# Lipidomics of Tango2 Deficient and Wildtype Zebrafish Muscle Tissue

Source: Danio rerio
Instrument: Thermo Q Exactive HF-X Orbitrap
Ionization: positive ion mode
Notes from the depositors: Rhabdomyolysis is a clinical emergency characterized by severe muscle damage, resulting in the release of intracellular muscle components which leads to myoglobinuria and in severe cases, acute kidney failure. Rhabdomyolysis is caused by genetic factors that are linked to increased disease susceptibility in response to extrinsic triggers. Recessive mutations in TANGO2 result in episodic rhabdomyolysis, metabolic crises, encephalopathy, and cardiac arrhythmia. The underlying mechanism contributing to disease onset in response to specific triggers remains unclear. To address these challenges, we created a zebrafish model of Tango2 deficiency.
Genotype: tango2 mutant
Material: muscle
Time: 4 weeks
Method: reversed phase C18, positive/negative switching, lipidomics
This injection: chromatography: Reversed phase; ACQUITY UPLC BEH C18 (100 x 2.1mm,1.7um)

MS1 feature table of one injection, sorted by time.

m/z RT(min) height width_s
1466.1569 10.76 1.4e7 5
1622.2128 10.76 1.3e7 33
502.4987 10.76 1.0e7 6
538.5204 10.76 8.2e6 6
623.5403 10.76 7.5e6 9
1499.1350 10.76 5.9e6 4
723.4952 10.76 4.9e6 5
359.2580 10.76 3.0e6 9
770.6061 10.78 4.8e7 8
1536.1336 10.78 1.6e7 4
798.5391 10.78 1.5e7 8
874.6322 10.78 9.0e6 8
1541.1344 10.78 7.1e6 19
1567.1566 10.78 7.0e6 10
337.2738 10.78 6.8e6 11
741.5559 10.78 6.5e6 6
772.5270 10.78 6.1e6 6
1593.1691 10.78 3.7e6 14
782.6078 10.80 4.8e7 6
639.5356 10.80 2.6e7 8
1518.1987 10.80 1.3e7 5
783.6409 10.80 1.1e7 9
1563.1324 10.80 9.1e6 6
387.2896 10.80 7.5e6 5
807.6115 10.80 6.7e6 8
861.6216 10.80 4.8e6 17
389.3053 10.80 3.3e6 8
364.2608 10.80 2.8e6 5
703.5747 10.80 2.6e6 8
608.5257 10.82 4.6e7 6
591.4991 10.82 4.2e7 6
573.4885 10.82 4.2e7 8
732.5900 10.82 3.8e7 8
313.2738 10.82 3.4e7 14
824.5579 10.82 2.3e7 6
792.6094 10.82 1.3e7 5
218.8628 10.82 1.2e7 8
261.2215 10.82 1.0e7 6
1634.2147 10.82 1.0e7 8
613.4800 10.82 1.0e7 5
1621.2029 10.82 9.7e6 9
1628.2233 10.82 6.7e6 6
333.2788 10.82 4.3e6 6
870.6014 10.82 4.3e6 5
655.4704 10.82 4.3e6 5
339.2895 10.84 4.9e7 8
639.4970 10.84 1.8e7 6
615.5356 10.84 6.0e6 13
495.2664 10.84 5.5e6 18
551.3288 10.84 4.9e6 31
742.5370 10.84 3.3e6 5
756.5908 10.84 2.7e6 10
964.6793 10.86 2.8e7 6
846.6392 10.86 1.5e7 8
1504.1339 10.86 1.5e7 8
726.5441 10.86 6.7e6 11
1798.4886 10.86 2.8e6 10
1512.1000 10.88 4.2e7 6
1606.2201 10.88 1.9e7 6
1562.1136 10.88 1.9e7 6
790.5378 10.88 1.9e7 9
1528.1332 10.88 1.7e7 8
551.5041 10.88 1.1e7 8
341.3053 10.88 9.2e6 9
330.2792 10.88 6.6e6 5
308.2947 10.88 5.2e6 8
1502.1160 10.88 4.7e6 6
1478.1197 10.88 4.4e6 10
697.5759 10.88 3.3e6 5
1594.2181 10.91 3.6e7 6
1516.1344 10.91 3.5e7 6
1492.1342 10.91 2.2e7 6
1568.2010 10.91 2.2e7 5
1582.2004 10.91 1.3e7 5
1462.0891 10.91 1.2e7 8
1436.0714 10.91 1.1e7 5
1466.1187 10.91 9.3e6 5
692.5225 10.91 9.1e6 6
1482.1540 10.91 8.4e6 11
1564.1376 10.91 8.3e6 11
816.6377 10.91 6.0e6 12
606.5529 10.91 5.9e6 11
1632.2208 10.91 3.7e6 10
1640.2416 10.91 2.9e6 15
641.5151 10.93 2.8e7 8
778.6141 10.93 1.7e7 15
848.6555 10.93 8.5e6 6
1552.2169 10.93 8.1e6 5
740.5200 10.93 5.5e6 6
623.5030 10.93 5.1e6 9
510.3560 10.93 4.2e6 14
649.5187 10.93 3.6e6 8
1429.3933 10.93 3.2e6 29
1720.4729 10.93 2.4e6 8
661.5572 10.93 2.3e6 9
658.5410 10.95 3.4e7 8
684.5571 10.95 2.4e7 8
1584.1981 10.95 2.0e7 9
667.5308 10.95 1.8e7 8
780.6116 10.95 1.3e7 12
